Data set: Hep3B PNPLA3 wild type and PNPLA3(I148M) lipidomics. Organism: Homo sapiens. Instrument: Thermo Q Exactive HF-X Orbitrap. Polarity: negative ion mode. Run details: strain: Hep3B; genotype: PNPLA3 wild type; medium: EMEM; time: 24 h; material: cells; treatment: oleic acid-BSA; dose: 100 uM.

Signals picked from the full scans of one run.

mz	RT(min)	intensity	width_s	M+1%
662.4225	5.43	2.0e5	5	53
582.8804	5.43	1.7e5	13	-
294.9504	5.43	1.6e5	15	-
426.1715	5.43	1.5e5	13	-
760.5857	5.43	1.3e5	10	61
585.4864	5.43	1.3e5	10	-
576.8635	5.43	1.2e5	11	-
362.9416	5.43	1.2e5	13	-
981.8609	5.43	1.1e5	7	50
288.9365	5.43	1.1e5	7	-
226.9655	5.43	1.1e5	12	-
250.9645	5.43	9.9e4	9	-
456.1293	5.43	8.2e4	5	-
650.8683	5.43	8.1e4	14	-
394.8917	5.43	7.6e4	12	-
530.8672	5.43	7.1e4	13	-
466.8994	5.43	6.7e4	7	-
424.9113	5.43	6.7e4	15	-
242.1759	5.43	6.3e4	20	-
356.9239	5.43	6.0e4	14	-
723.6260	5.43	5.8e4	15	70
637.4313	5.43	5.7e4	5	-
298.9572	5.43	5.7e4	17	-
718.8554	5.43	5.6e4	13	-
297.1618	5.43	5.3e4	16	-
699.6048	5.43	4.8e4	17	-
227.0921	5.43	4.7e4	23	-
338.1974	5.43	4.5e4	15	-
271.2279	5.43	4.4e4	24	-
378.9183	5.45	3.0e5	14	-
446.9057	5.45	2.5e5	14	-
310.9310	5.45	2.5e5	14	-
264.9343	5.45	2.2e5	16	-
520.9100	5.45	1.4e5	19	-
210.8836	5.45	1.1e5	26	-
265.1479	5.45	9.6e4	7	-
534.8875	5.45	6.6e4	14	-
831.6473	5.45	4.6e4	11	-
436.9490	5.45	4.4e4	16	-
540.9059	5.45	4.3e4	9	-
839.6189	5.46	1.7e5	17	-
861.5924	5.46	1.6e5	16	-
214.4090	5.46	8.7e4	9	-
536.8841	5.46	5.3e4	17	-
758.5882	5.48	6.1e4	5	-
804.5762	5.76	6.9e4	5	-
776.5450	5.76	6.0e4	4	-
533.2917	5.89	6.7e4	8	26
622.4091	5.93	8.1e4	18	37
534.3565	6.01	2.0e5	8	33
596.3935	6.04	1.1e5	18	41
508.3408	6.06	1.1e5	9	35
210.9687	6.06	4.9e4	92	-
300.0965	6.15	1.9e5	82	-
760.5856	6.15	4.4e4	25	56
811.5823	6.16	9.4e4	13	41
859.5875	6.18	1.6e5	18	63
737.5801	6.19	6.2e4	26	48
727.6481	6.19	4.4e4	14	-
793.6292	6.22	4.0e5	15	44
742.6322	6.22	1.4e5	33	55
446.3765	6.22	1.3e5	11	41
839.6189	6.22	5.7e4	13	61
715.6133	6.24	6.2e4	15	-
348.9541	6.27	5.9e4	75	-
835.5139	6.33	6.2e4	29	52
431.3165	6.73	5.0e4	5	25
314.1122	6.75	7.0e4	81	-
494.3623	6.76	1.1e5	10	31
327.2904	6.81	5.0e4	5	22
582.4138	6.93	6.3e4	19	-
839.4874	6.96	2.9e5	5	49
232.9864	7.03	1.9e5	17	-
841.6281	7.05	1.8e5	9	37
409.2053	7.06	5.6e4	8	-
595.3249	7.06	4.3e4	7	-
362.9416	7.06	4.2e4	11	-
735.5821	7.08	2.6e5	46	53
742.6324	7.08	2.4e5	12	47
815.4876	7.08	2.0e5	5	52
452.9228	7.08	8.9e4	10	-
576.8642	7.08	4.9e4	7	-
383.1897	7.08	4.8e4	12	-
811.5825	7.09	2.0e5	12	47
839.6191	7.09	1.8e5	9	55
316.9478	7.09	1.6e5	9	-
743.5952	7.09	1.1e5	10	41
310.9311	7.09	1.0e5	13	-
294.9501	7.09	9.3e4	12	-
264.9343	7.09	8.9e4	11	-
715.6133	7.09	8.7e4	44	51
481.3326	7.09	8.4e4	6	-
773.6418	7.09	7.7e4	8	46
582.8804	7.09	6.4e4	12	-
304.9141	7.09	5.8e4	11	-
588.8978	7.09	5.4e4	9	-
791.6125	7.09	5.1e4	8	39
399.1843	7.09	4.8e4	9	-
221.1545	7.09	4.5e4	10	-
508.8762	7.09	4.5e4	8	-
829.5924	7.09	4.2e4	9	-
309.2800	7.11	3.8e5	6	23
378.9185	7.11	1.4e5	9	-
283.2644	7.11	1.3e5	8	24
446.9058	7.11	1.1e5	9	-
514.8931	7.11	1.1e5	10	-
473.2826	7.11	9.2e4	6	35
409.3112	7.11	9.2e4	21	34
300.9756	7.11	6.0e4	8	-
207.0883	7.11	5.4e4	13	-
425.2004	7.11	5.2e4	6	-
407.1687	7.11	5.1e4	9	-
440.8888	7.11	5.0e4	8	-
274.9768	7.11	4.5e4	11	-
789.5296	7.12	2.8e5	7	46
520.9101	7.12	1.3e5	13	-
758.5882	7.12	4.5e4	13	-
368.9616	7.14	9.9e4	13	-
789.4723	7.22	5.0e4	6	39
593.4060	7.25	1.1e5	8	42
661.3938	7.25	4.9e4	7	32
661.4396	7.32	6.6e4	6	62
210.9687	7.35	5.1e4	98	-
765.4717	7.37	1.7e5	6	51
691.5036	7.37	7.0e4	11	-
803.1970	7.38	8.6e4	5	74
223.0282	7.38	5.3e4	5	-
773.6415	7.41	4.6e4	21	-
811.5822	7.44	1.7e5	13	48
841.6280	7.44	1.3e5	8	51
368.9614	7.44	1.1e5	8	-
430.0689	7.44	5.0e4	7	-
995.4592	7.44	4.3e4	8	-
933.4904	7.46	2.4e5	6	60
839.6193	7.46	9.8e4	8	64
214.4051	7.46	8.8e4	11	-
1001.4782	7.46	8.5e4	6	66
1069.4641	7.46	7.1e4	4	65
760.5856	7.46	6.5e4	76	46
1137.4514	7.46	4.4e4	6	-
1063.4482	7.46	4.3e4	5	-
286.0268	7.46	4.3e4	11	-
429.3370	7.47	5.2e4	6	-
766.5249	7.47	5.1e4	9	-
650.4404	7.55	1.2e5	13	37
506.3615	7.55	4.2e4	7	35
562.3877	7.56	3.2e5	6	33
314.1122	7.56	8.1e4	79	-
717.5193	7.61	1.9e5	12	46
859.4756	7.67	4.7e4	7	64
536.3720	7.70	2.2e5	6	21
717.4718	7.80	1.7e5	14	45
750.4830	7.81	4.4e4	6	48
885.4907	7.87	5.7e4	6	43
843.5181	7.89	2.0e5	6	49
767.4876	7.93	1.1e5	18	43
764.5096	8.01	4.6e4	10	39
782.5342	8.08	5.2e4	6	38
705.5191	8.10	1.6e5	13	42
744.4904	8.11	1.2e5	27	31
901.5454	8.13	5.1e4	6	60
837.5295	8.16	6.1e4	7	54
228.9054	8.19	2.9e5	99	-
300.0964	8.19	1.9e5	88	-
829.4881	8.19	7.9e4	5	42
805.5031	8.21	4.2e5	8	49
866.5556	8.24	4.5e4	16	-
843.5186	8.25	4.1e5	11	53
842.5556	8.25	1.3e5	20	-
754.5030	8.28	5.4e4	10	-
766.5247	8.31	4.3e4	13	76
861.4899	8.33	6.5e4	6	46
735.5302	8.33	5.5e4	10	61
691.4555	8.34	9.2e4	16	-
868.5705	8.34	7.5e4	30	-
896.5448	8.34	4.7e4	9	63
855.5030	8.36	1.9e5	6	55
763.5609	8.36	1.2e5	18	53
690.4509	8.36	8.2e4	7	-
843.5598	8.36	6.4e4	18	-
821.5736	8.36	4.3e4	16	-
1082.6477	8.37	5.0e4	6	62
1269.7316	8.39	8.7e4	7	59
820.5708	8.40	9.4e4	14	-
732.5396	8.40	4.4e4	24	-
780.5183	8.43	1.1e5	11	42
731.4883	8.45	8.1e4	15	45
804.5187	8.47	8.0e4	9	28
520.3771	8.48	2.0e5	9	35
731.5345	8.48	9.4e4	21	-
945.2026	8.50	5.2e4	5	58
1040.6376	8.51	1.6e5	7	55
920.5958	8.51	1.0e5	7	50
678.4504	8.51	7.7e4	8	55
797.5172	8.53	3.2e5	15	-
764.4988	8.53	7.3e4	5	46
355.3218	8.54	6.6e4	6	25
492.3822	8.54	4.6e4	8	-
761.5456	8.58	3.1e5	11	42
708.4609	8.58	2.7e5	7	39
805.4878	8.58	1.8e5	6	39
719.5761	8.58	8.6e4	27	-
1370.7778	8.62	7.7e4	5	77
869.5336	8.66	3.4e5	7	55
901.5454	8.66	8.9e4	5	-
522.3930	8.66	8.6e4	15	-
743.4869	8.68	2.4e5	8	-
329.0325	8.68	2.1e5	105	-
717.4721	8.68	1.2e5	21	-
693.4714	8.68	9.7e4	5	36
872.5433	8.68	9.4e4	14	53
219.8782	8.68	7.9e4	121	-
594.4352	8.68	6.3e4	7	-
758.5068	8.68	5.9e4	12	-
387.1029	8.68	4.9e4	12	-
212.9644	8.68	4.6e4	80	-
271.0159	8.69	3.3e5	64	-
220.8771	8.69	8.6e4	129	-
348.9540	8.69	7.6e4	20	-
275.0763	8.69	6.5e4	86	-
718.5743	8.71	2.0e5	23	-
666.4508	8.71	1.5e5	6	-
861.4901	8.71	8.8e4	6	-
831.5125	8.71	7.8e4	8	-
221.8784	8.71	5.7e4	21	-
1167.7003	8.72	2.8e5	6	68
212.9104	8.72	1.7e5	105	-
842.5561	8.72	1.0e5	10	61
297.0591	8.72	4.9e4	85	-
233.9303	8.74	6.4e4	41	-
203.0596	8.74	6.0e4	23	-
218.8775	8.74	5.5e4	64	-
224.8799	8.74	5.4e4	70	-
359.0708	8.74	5.1e4	13	-
344.9789	8.75	6.2e4	19	-
227.0922	8.75	6.2e4	17	-
227.9815	8.75	6.0e4	15	-
236.9297	8.75	5.9e4	11	-
286.0268	8.75	4.5e4	6	-
610.4456	8.77	1.4e5	17	35
757.5026	8.77	9.8e4	13	-
807.5180	8.78	6.8e4	11	-
595.3252	8.78	6.0e4	11	-
333.0954	8.78	4.3e4	7	-
750.6064	8.80	1.4e5	18	-
264.9343	8.80	1.0e5	44	-
816.5644	8.80	7.9e4	12	-
718.4747	8.80	5.3e4	18	-
239.0921	8.80	5.1e4	8	-
904.4933	8.81	8.5e4	13	-
842.6320	8.81	8.1e4	20	-
212.8812	8.81	7.5e4	15	-
772.5807	8.81	7.1e4	10	-
204.9701	8.81	4.7e4	13	-
407.1687	8.83	1.7e5	48	-
214.4049	8.83	1.6e5	14	-
1091.4677	8.83	1.3e5	15	74
890.5175	8.84	1.1e5	11	-
815.5615	8.84	1.1e5	24	-
337.3111	8.84	8.7e4	6	-
302.8279	8.84	6.7e4	14	-
811.5823	8.86	3.2e5	23	-
1023.4794	8.86	2.4e5	13	-
904.6011	8.86	2.0e5	9	70
1001.4851	8.86	1.1e5	8	-
868.5709	8.86	9.9e4	11	-
748.6204	8.86	9.6e4	8	-
819.6862	8.86	9.4e4	7	-
329.2335	8.86	8.8e4	9	-
715.6124	8.86	8.5e4	14	-
681.6154	8.87	2.8e5	8	53
1017.4624	8.87	1.5e5	14	78
895.5493	8.87	1.5e5	10	47
773.6418	8.87	1.1e5	9	-
221.1544	8.87	1.1e5	9	-
1085.4507	8.87	1.1e5	12	-
248.9675	8.87	1.0e5	6	-
455.4102	8.87	8.9e4	12	-
205.1353	8.87	8.5e4	9	-
297.1619	8.87	7.2e4	10	-
242.1758	8.87	7.2e4	13	-
749.6022	8.89	3.9e5	16	-
214.4010	8.89	2.6e5	13	-
949.4752	8.89	2.6e5	10	51
829.5916	8.89	2.5e5	8	44
743.5946	8.89	1.9e5	8	56
743.4869	8.89	1.6e5	7	-
794.5547	8.89	1.5e5	14	-
204.8792	8.89	1.5e5	7	-
820.9522	8.89	1.3e5	4	-
1663.0283	8.89	1.1e5	9	-
204.8849	8.89	1.1e5	9	-
210.8836	8.89	9.7e4	14	-
425.4001	8.89	9.3e4	15	-
294.9504	8.89	9.1e4	18	-
383.3530	8.89	8.7e4	8	-
723.6263	8.89	8.7e4	9	-
236.1050	8.89	8.6e4	17	-
313.2383	8.89	8.1e4	18	-
795.6356	8.90	2.5e5	20	-
473.2822	8.90	2.5e5	11	39
812.5856	8.90	2.2e5	9	-
826.3978	8.90	1.7e5	8	-
819.0672	8.90	1.7e5	4	100
481.3320	8.90	1.4e5	14	-
1494.0511	8.90	1.1e5	6	137
903.4794	8.90	9.4e4	11	-
820.0737	8.90	9.4e4	4	-
737.5800	8.90	8.9e4	16	-
205.1305	8.90	8.8e4	8	-
211.0972	8.90	7.5e4	15	-
215.1285	8.90	5.9e4	18	-
552.4628	8.92	2.9e5	6	44
727.5989	8.92	2.2e5	6	47
812.7245	8.92	1.9e5	10	-
841.6275	8.92	1.8e5	14	-
839.6187	8.92	1.4e5	16	72
736.5856	8.92	1.4e5	13	-
1024.4843	8.92	1.4e5	11	-
933.4995	8.92	1.2e5	8	-
453.4312	8.92	8.1e4	14	-
1086.4538	8.92	7.2e4	13	-
795.5876	8.93	3.3e5	29	62
1153.4352	8.93	9.5e4	15	-
787.5222	8.95	3.0e5	12	47
1066.6530	8.95	9.0e4	6	-
766.5246	8.96	7.1e4	6	-
956.5611	8.96	5.7e4	4	-
484.9998	8.98	9.1e4	52	-
917.4815	8.99	4.3e4	5	-
297.0591	8.99	4.3e4	10	-
1354.7842	9.01	2.2e5	7	65
857.5307	9.01	8.2e4	5	61
312.1720	9.01	6.1e4	23	-
758.5433	9.01	5.2e4	7	-
378.9183	9.01	5.0e4	10	-
842.5558	9.02	6.6e4	25	81
815.5619	9.02	5.8e4	10	-
310.9310	9.02	5.5e4	27	-
250.9645	9.02	5.2e4	45	-
631.4817	9.02	5.2e4	5	-
520.9104	9.02	4.9e4	8	-
248.9726	9.04	2.6e5	255	-
783.5184	9.04	7.6e4	15	-
348.9541	9.04	4.2e4	7	-
242.9944	9.04	4.2e4	28	-
718.5744	9.06	1.2e5	22	-
430.0689	9.06	6.6e4	19	-
316.9478	9.07	7.1e4	16	-
882.4803	9.07	6.0e4	13	-
368.9614	9.07	4.2e4	8	-
869.5195	9.08	2.2e5	6	56
760.4893	9.10	2.2e5	8	53
326.1877	9.10	4.3e4	11	-
767.4872	9.11	7.5e4	6	-
749.5988	9.13	2.2e5	28	53
1219.6936	9.13	5.6e4	4	-
784.5206	9.15	6.6e4	12	-
858.4737	9.15	6.4e4	10	-
813.4911	9.16	2.5e5	15	49
662.4764	9.16	1.6e5	13	49
943.4964	9.16	7.3e4	11	-
745.1801	9.16	5.5e4	9	-
875.4614	9.16	5.5e4	14	-
701.5842	9.17	4.0e5	25	-
790.4854	9.17	1.5e5	15	47
881.4767	9.17	1.2e5	15	-
681.6152	9.17	9.8e4	20	62
802.4640	9.17	9.6e4	5	52
863.5053	9.17	9.3e4	10	56
875.5078	9.17	9.0e4	13	68
859.5309	9.17	5.0e4	11	-
734.4389	9.17	4.6e4	7	-
311.2228	9.17	4.3e4	33	-
716.5319	9.19	1.0e5	8	39
792.5402	9.19	7.1e4	18	63
595.3254	9.19	4.6e4	41	-
739.6522	9.19	4.4e4	6	-
1011.4831	9.21	5.6e4	11	-
762.5397	9.21	5.5e4	6	-
703.5906	9.21	4.6e4	24	-
793.5030	9.22	1.2e5	12	68
926.4615	9.22	4.2e4	8	-
899.5647	9.24	1.3e5	12	46
657.4988	9.25	1.6e5	7	45
387.1026	9.25	5.8e4	18	-
869.5743	9.25	4.7e4	13	-
269.2123	9.25	4.2e4	30	-
214.4046	9.26	8.9e4	14	-
635.4488	9.26	4.2e4	5	-
898.5608	9.28	2.3e5	10	-
810.5316	9.28	2.3e5	12	57
378.9184	9.28	4.4e4	31	-
1054.6532	9.30	3.1e5	6	54
889.5212	9.30	1.2e5	10	-
559.4004	9.30	9.1e4	6	-
629.4427	9.30	5.3e4	13	-
634.4457	9.31	9.4e4	10	-
831.5039	9.31	5.3e4	7	-
678.4712	9.31	4.8e4	13	-
